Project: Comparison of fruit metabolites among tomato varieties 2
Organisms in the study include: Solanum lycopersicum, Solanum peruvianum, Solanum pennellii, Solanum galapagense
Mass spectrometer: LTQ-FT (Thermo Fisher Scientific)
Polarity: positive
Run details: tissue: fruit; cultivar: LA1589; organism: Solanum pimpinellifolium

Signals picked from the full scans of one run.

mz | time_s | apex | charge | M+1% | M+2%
812.928 | 49 | 5.8e3 | - | - | -
843.459 | 49 | 5.5e3 | - | - | -
625.282 | 50 | 6.8e3 | - | - | -
309.987 | 52 | 4.5e3 | - | - | -
376.040 | 55 | 6.2e4 | - | - | -
821.413 | 57 | 9.1e3 | - | - | -
609.241 | 57 | 8.6e3 | - | - | -
553.937 | 58 | 7.6e3 | - | - | -
1217.573 | 60 | 2.1e4 | - | - | -
267.948 | 60 | 5.4e3 | - | - | -
310.997 | 60 | 5.0e3 | - | - | -
553.600 | 61 | 3.0e4 | - | - | -
380.033 | 61 | 1.7e4 | - | - | -
269.948 | 61 | 1.6e4 | - | - | -
1115.070 | 61 | 1.5e4 | - | - | -
818.395 | 61 | 5.2e3 | - | - | -
236.181 | 61 | 4.5e3 | - | - | -
1361.773 | 65 | 1.1e4 | - | - | -
609.241 | 65 | 9.6e3 | 1 | 43 | -
1119.738 | 65 | 9.2e3 | - | - | -
1495.799 | 65 | 7.9e3 | - | - | -
266.958 | 65 | 6.6e3 | - | - | -
1123.640 | 65 | 5.3e3 | - | - | -
312.005 | 65 | 4.8e3 | - | - | -
1141.663 | 66 | 4.6e3 | - | - | -
268.955 | 69 | 3.1e3 | - | - | -
378.031 | 71 | 7.3e3 | - | - | -
570.316 | 71 | 4.0e3 | - | - | -
235.186 | 71 | 3.0e3 | - | - | -
1360.770 | 73 | 7.1e3 | - | - | -
309.005 | 74 | 5.4e4 | - | - | -
810.379 | 76 | 1.7e4 | 1 | 44 | -
1140.674 | 77 | 8.5e3 | - | - | -
236.185 | 79 | 3.1e4 | - | - | -
821.411 | 79 | 8.5e3 | - | - | -
265.954 | 81 | 5.0e4 | - | - | -
415.199 | 81 | 1.5e4 | - | - | -
541.283 | 82 | 8.4e3 | - | - | -
267.951 | 84 | 6.5e4 | - | - | -
415.450 | 84 | 1.4e4 | - | - | -
